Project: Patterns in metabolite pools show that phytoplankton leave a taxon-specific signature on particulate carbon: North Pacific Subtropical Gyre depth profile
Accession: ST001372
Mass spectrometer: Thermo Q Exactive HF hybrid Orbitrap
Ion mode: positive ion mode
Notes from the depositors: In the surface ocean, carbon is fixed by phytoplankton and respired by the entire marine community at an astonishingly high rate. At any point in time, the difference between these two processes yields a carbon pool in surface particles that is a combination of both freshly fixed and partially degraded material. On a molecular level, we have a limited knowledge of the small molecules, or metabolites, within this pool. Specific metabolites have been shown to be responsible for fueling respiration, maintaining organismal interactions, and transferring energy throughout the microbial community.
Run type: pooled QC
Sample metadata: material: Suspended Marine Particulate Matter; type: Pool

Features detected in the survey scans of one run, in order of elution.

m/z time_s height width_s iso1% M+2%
244.024 64 1.1e5 12 - -
171.044 64 1.0e5 13 - -
236.149 64 9.7e4 2 - -
170.047 64 9.6e4 5 - -
133.983 64 9.5e4 31 - -
416.178 64 8.0e4 1 - -
197.041 64 7.9e4 6 - -
218.975 64 6.5e4 14 - -
296.780 64 6.3e4 10 - -
185.154 64 6.1e4 2 - -
162.008 64 5.5e4 6 - -
159.011 64 5.2e4 5 - -
109.050 64 4.2e5 3 - -
201.074 64 4.0e5 3 - -
129.563 64 3.8e5 2 - -
165.068 64 3.2e5 14 - -
208.040 64 2.1e5 11 - -
94.547 64 1.9e5 5 - -
180.062 64 1.1e5 36 - -
194.041 64 1.0e5 44 - -
222.642 64 1.0e5 4 - -
280.994 64 9.1e4 12 - -
183.037 64 8.2e4 12 - -
255.232 64 7.7e4 9 - -
233.872 64 7.3e4 9 - -
231.875 64 7.0e4 12 - -
171.006 64 6.9e4 18 - -
246.145 64 6.7e4 3 - -
139.035 64 6.2e4 20 - -
219.892 64 5.3e4 6 - -
233.100 64 5.3e5 2 - -
212.150 64 4.0e5 2 - -
177.112 64 3.8e5 2 - -
111.040 64 3.4e5 11 - -
301.140 64 3.3e5 3 - -
137.552 64 2.6e5 2 - -
238.165 64 2.6e5 2 - -
256.116 64 2.4e5 2 - -
151.097 64 2.4e5 3 - -
263.098 64 2.4e5 2 - -
261.095 64 2.3e5 2 - -
392.288 64 2.2e5 247 - -
201.131 64 1.9e5 3 - -
118.055 64 1.4e5 2 - -
185.024 64 1.4e5 4 - -
216.096 64 1.4e5 21 - -
126.044 64 1.4e5 2 - -
279.076 64 1.3e5 2 - -
199.170 64 1.3e5 104 - -
284.171 64 1.3e5 2 - -
193.063 64 1.1e5 13 - -
117.039 64 1.1e5 2 - -
97.065 64 1.0e5 145 - -
339.069 64 9.5e4 13 - -
187.094 64 9.3e4 2 - -
288.106 64 9.3e4 1 - -
129.979 64 8.3e4 23 - -
139.076 64 8.2e4 20 - -
272.171 64 8.0e4 2 - -
127.112 64 6.7e4 21 - -
185.041 64 6.4e4 29 - -
159.028 65 3.7e5 2 - -
257.186 65 2.5e5 3 - -
184.047 65 2.0e5 2 - -
354.089 65 8.2e4 13 - -
308.763 65 7.9e4 11 - -
221.008 65 7.8e4 6 - -
175.097 65 7.5e4 9 - -
290.171 65 6.5e4 10 - -
236.052 65 8.3e4 2 - -
225.072 65 6.4e4 1 - -
169.564 65 6.1e4 5 - -
170.041 65 5.9e4 13 - -
127.051 65 3.8e5 3 - -
131.064 65 9.6e4 1 - -
99.532 65 7.5e4 21 - -
259.116 65 4.5e4 2 - -
199.181 66 3.6e5 3 - -
120.066 66 1.2e5 4 - -
203.077 66 9.2e4 4 - -
185.100 66 3.2e5 2 - -
123.056 66 2.3e5 4 - -
294.182 66 1.8e5 3 - -
266.166 66 1.6e5 3 - -
277.126 66 1.5e5 3 - -
166.046 66 1.0e5 19 - -
253.119 66 9.2e4 3 - -
274.177 66 8.0e4 3 - -
181.128 66 7.7e4 2 - -
118.123 66 6.8e4 5 - -
124.592 66 5.8e4 2 - -
237.920 66 4.8e4 2 - -
289.894 66 3.9e4 2 - -
306.081 66 2.7e5 2 - -
289.084 66 8.4e4 2 - -
208.021 66 5.5e4 1 - -
226.119 66 5.5e4 2 - -
186.039 67 2.9e5 2 - -
165.065 67 2.0e5 2 - -
180.575 67 1.3e5 12 - -
112.051 67 1.2e5 3 - -
143.030 67 4.0e4 14 - -
233.150 67 1.1e5 10 - -
144.048 67 7.6e4 2 - -
304.187 67 6.4e4 5 - -
160.097 67 5.2e4 40 - -
162.002 67 5.0e4 3 - -
277.850 67 4.4e4 2 - -
233.872 67 4.4e4 3 - -
127.125 68 1.1e5 3 - -
173.130 68 9.4e4 3 - -
185.140 68 3.8e4 6 - -
149.060 68 1.1e5 3 - -
131.049 68 9.0e4 2 - -
107.050 68 8.6e4 3 - -
224.128 68 7.3e4 2 - -
210.051 68 1.3e5 3 - -
234.061 68 7.4e4 2 - -
192.846 68 4.2e4 3 - -
180.096 68 4.2e4 22 - -
182.081 68 7.1e4 3 - -
206.139 68 6.5e4 2 - -
230.060 68 5.8e4 2 - -
332.182 68 4.1e4 2 - -
218.175 69 6.7e4 2 - -
163.019 69 4.7e4 4 - -
123.056 69 3.4e5 2 - -
111.045 69 1.9e5 1 - -
120.981 69 1.8e5 1 - -
96.045 69 1.5e5 1 - -
247.116 69 1.4e5 3 - -
156.014 69 1.3e5 1 - -
109.029 69 1.0e5 1 - -
162.008 69 6.3e4 10 - -
115.039 69 5.6e4 11 - -
171.025 69 5.0e4 29 - -
267.134 69 4.2e4 4 - -
104.031 69 3.9e4 4 - -
162.078 70 2.4e5 3 - -
210.062 70 8.4e4 3 - -
200.165 70 6.8e4 3 - -
166.061 70 6.0e4 2 - -
159.113 70 4.0e4 3 - -
307.127 70 1.2e5 4 - -
383.064 70 7.5e4 3 - -
381.066 70 7.0e4 4 - -
188.165 70 5.8e4 2 - -
313.176 70 1.5e5 3 - -
269.114 70 8.4e4 3 - -
212.134 70 5.2e4 2 - -
269.063 71 4.1e4 2 - -
190.108 71 3.9e4 1 - -
305.121 72 5.5e4 2 - -
187.094 72 9.8e4 2 - -
294.145 72 7.0e4 3 - -
97.029 72 4.1e4 8 - -
109.023 72 3.9e4 3 - -
198.062 72 1.7e5 3 - -
181.060 72 1.0e5 2 - -
204.050 72 6.5e4 2 - -
171.063 72 5.2e4 8 - -
175.072 72 3.9e4 2 - -
96.056 72 3.9e4 4 - -
180.052 73 1.8e5 3 - -
322.188 73 1.8e5 3 - -
180.575 73 9.5e4 5 - -
239.103 73 8.2e4 4 - -
214.058 73 6.3e4 2 - -
181.097 73 5.6e4 2 - -
129.091 73 5.0e4 137 - -
275.075 73 1.2e5 3 - -
137.046 74 5.4e5 2 - -
119.061 74 2.2e5 5 - -
135.102 74 1.2e5 3 - -
123.056 74 2.0e5 3 - -
118.069 74 6.5e4 33 - -
259.202 74 1.7e5 3 - -
169.067 74 5.1e4 8 - -
201.074 75 1.1e5 3 - -
223.058 75 5.1e4 2 - -
235.100 75 4.1e4 1 - -
139.112 75 5.5e4 177 - -
212.134 75 5.6e4 5 - -
185.154 75 4.7e4 56 - -
157.123 75 4.2e4 16 - -
296.606 76 2.9e5 3 20 -
216.096 76 1.7e5 11 - -
124.076 76 8.6e4 3 - -
359.229 76 6.9e4 5 - -
213.185 76 4.0e4 10 - -
188.564 76 3.8e4 8 - -
201.147 76 1.1e5 3 - -
253.119 76 9.7e4 4 - -
161.096 76 6.1e4 112 - -
138.092 76 5.0e4 6 - -
255.011 76 4.3e4 11 - -
134.064 76 4.3e4 5 - -
181.123 76 3.9e4 9 - -
223.118 76 8.0e4 4 - -
135.117 76 4.5e4 4 - -
180.575 77 1.0e5 19 - -
268.176 77 9.5e4 3 - -
226.093 77 8.1e4 3 - -
185.066 77 6.5e4 2 - -
203.077 77 4.4e4 1 - -
205.107 77 4.3e4 2 - -
175.097 77 3.9e4 5 - -
136.062 77 4.6e5 14 - -
123.056 77 2.0e5 3 - -
99.081 77 1.2e5 6 - -
122.569 77 9.0e4 3 - -
169.086 77 4.4e4 11 - -
274.176 77 4.3e4 3 - -
271.227 77 4.1e4 12 - -
163.019 77 4.0e4 6 - -
183.113 77 4.0e4 1 - -
155.013 77 3.8e4 9 - -
283.130 78 7.1e4 5 - -
214.115 78 7.4e4 34 - -
310.140 78 5.9e4 5 - -
275.110 78 2.9e5 3 - -
264.048 78 5.2e4 24 - -
169.067 78 4.5e4 5 - -
163.076 78 4.3e4 7 - -
216.095 79 1.5e5 12 - -
174.149 79 9.2e4 2 - -
229.155 79 5.2e4 4 - -
153.128 79 4.5e4 12 - -
263.051 79 4.3e4 18 - -
284.207 79 5.2e5 3 13 -
122.037 79 2.9e5 3 - -
143.107 79 1.0e5 10 - -
256.176 79 9.4e4 2 - -
277.105 79 8.7e4 2 - -
124.034 79 8.6e4 4 - -
183.099 79 8.5e4 3 - -
125.096 79 6.6e4 70 - -
151.076 79 4.0e4 4 - -
101.097 79 3.9e4 19 - -
305.121 79 1.9e5 5 - -
159.560 79 6.6e4 17 - -
107.086 79 4.4e4 165 - -
268.104 80 2.6e5 2 - -
290.086 80 1.3e5 2 - -
287.110 80 7.6e4 5 - -
201.110 80 1.0e5 5 - -
223.108 80 6.4e4 3 - -
98.097 80 3.8e4 7 - -
231.121 80 8.6e4 3 - -
104.031 80 4.1e4 22 - -
246.055 80 3.9e4 2 - -
311.124 81 1.2e5 4 - -
321.152 81 5.9e4 5 - -
288.203 81 4.8e4 2 - -
162.002 81 4.5e4 5 - -
167.549 81 4.5e4 16 - -
201.147 81 1.5e5 2 - -
315.047 81 6.0e4 4 - -
211.132 81 4.8e4 2 - -
232.155 81 1.2e5 4 - -
169.564 82 6.2e4 23 - -
210.082 82 6.1e4 3 - -
155.994 82 4.1e4 6 - -
193.013 82 1.0e5 5 - -
174.064 82 8.6e4 2 - -
279.084 82 6.3e4 3 - -
170.129 82 5.7e4 16 - -
204.160 82 3.9e4 2 - -
127.051 82 4.2e5 3 - -
123.055 82 1.7e5 1 - -
216.096 82 1.5e5 10 - -
237.124 82 1.0e5 5 - -
311.073 82 8.4e4 2 - -
265.080 82 7.0e4 2 - -
323.039 82 5.2e4 2 - -
143.082 83 3.9e5 4 - -
97.040 83 7.3e4 132 - -
226.137 83 5.5e4 1 - -
288.142 83 3.1e5 2 - -
208.134 83 3.1e5 3 - -
289.126 83 1.5e5 3 - -
178.073 83 7.8e4 3 - -
266.160 83 1.6e5 2 - -
123.056 84 1.6e5 3 - -
281.840 84 8.8e4 3 - -
153.128 84 4.0e4 71 - -
237.087 84 4.8e4 2 - -
211.132 85 4.4e4 2 - -
285.145 85 4.5e4 3 - -
345.202 85 8.1e4 5 - -
229.658 86 6.5e4 2 - -
153.102 86 8.3e4 4 - -
332.218 86 3.9e4 4 - -
127.051 87 1.1e5 4 - -
144.138 87 7.5e4 4 - -
360.213 87 4.1e4 3 - -
123.056 88 1.5e5 2 - -
226.137 88 4.4e4 5 - -
170.081 88 9.7e4 3 - -
246.037 88 1.3e5 2 - -
230.060 88 8.0e4 3 - -
172.590 89 4.7e4 2 - -
248.132 89 5.5e4 4 - -
110.522 90 7.1e4 12 - -
253.119 90 2.3e5 4 15 -
229.155 90 1.0e5 8 - -
204.137 90 6.3e4 3 - -
231.120 90 5.1e4 2 - -
139.123 90 4.6e4 2 - -
302.208 90 4.3e4 5 - -
216.096 91 1.2e5 2 - -
389.240 91 3.9e4 3 - -
286.128 91 5.2e4 4 - -
181.128 91 6.3e4 2 - -
201.110 92 1.4e5 3 - -
180.136 92 5.5e4 4 - -
223.108 92 2.3e5 5 - -
283.087 92 6.2e4 3 - -
166.087 92 4.4e4 14 - -
280.130 93 7.7e4 5 - -
196.083 93 5.8e5 2 - -
212.078 93 5.7e4 2 - -
207.029 93 4.1e4 4 - -
145.050 93 3.8e4 4 - -
123.056 93 3.9e5 3 - -
210.059 93 3.6e5 188 - -
113.024 93 3.0e5 1 - -
96.053 93 2.6e5 59 - -
127.051 93 2.1e5 8 - -
120.981 93 1.8e5 2 - -
105.004 93 1.7e5 2 - -
159.011 93 1.6e5 1 - -
194.068 93 1.5e5 3 - -
170.027 93 1.5e5 187 - -
124.040 93 1.4e5 1 - -
141.047 93 1.4e5 2 - -
109.102 93 1.3e5 169 - -
226.053 93 1.1e5 152 - -
155.107 93 7.9e4 164 - -
167.107 93 7.8e4 35 - -
279.160 93 7.6e4 22 - -
110.522 93 6.9e4 2 - -
111.081 93 6.0e4 71 - -
185.079 93 5.1e4 2 - -
183.989 93 5.0e4 50 - -
135.081 93 4.8e4 11 - -
213.160 93 4.6e4 16 - -
181.988 93 4.4e4 4 - -
155.070 93 4.4e4 65 - -
197.154 93 4.2e4 143 - -
181.123 93 4.2e4 19 - -
171.102 93 4.2e4 4 - -
241.217 93 4.1e4 9 - -
141.102 93 3.9e4 12 - -
231.171 94 3.3e5 5 12 -
294.180 94 2.5e5 3 27 -
151.076 94 3.8e4 6 - -
303.105 94 1.4e5 7 - -
222.663 94 6.2e4 2 - -
265.669 94 4.8e4 2 - -
123.056 95 2.0e5 6 - -
171.099 95 1.8e5 3 - -
117.055 95 1.7e5 4 - -
180.575 95 8.2e4 3 - -
109.522 96 3.8e4 18 - -
310.186 96 1.5e5 4 - -
204.137 96 7.1e4 3 - -
311.108 96 5.2e4 3 - -
201.073 96 4.7e4 15 - -
351.213 96 4.7e4 2 - -
287.110 96 4.6e4 4 - -
356.192 96 4.1e4 2 - -
136.062 97 4.6e5 5 - -
305.100 97 3.9e5 4 12 -
99.045 97 3.3e5 4 - -
153.049 97 1.3e5 3 - -
113.097 97 3.8e4 59 - -
145.061 97 2.1e5 125 - -
161.081 97 9.7e4 3 - -
300.166 97 9.3e4 3 - -
321.116 97 7.8e4 4 - -
347.132 97 9.8e4 3 - -
344.192 97 8.8e4 4 - -
328.197 97 6.3e4 4 - -
151.938 97 3.8e4 34 - -
283.176 98 4.6e5 3 - -
328.233 98 3.0e5 2 13 -
300.202 98 2.8e5 3 14 -
228.073 98 4.6e4 1 - -
216.049 98 3.9e4 2 - -
237.124 98 2.6e5 5 - -
180.574 98 5.5e4 6 - -
294.145 98 9.5e4 5 - -
319.137 99 1.2e5 4 - -
214.116 99 5.5e4 6 - -
349.147 100 8.4e4 6 - -
267.135 100 1.3e5 4 - -
302.197 100 1.1e5 3 - -
259.116 100 2.3e5 3 - -
249.674 100 7.1e4 4 - -
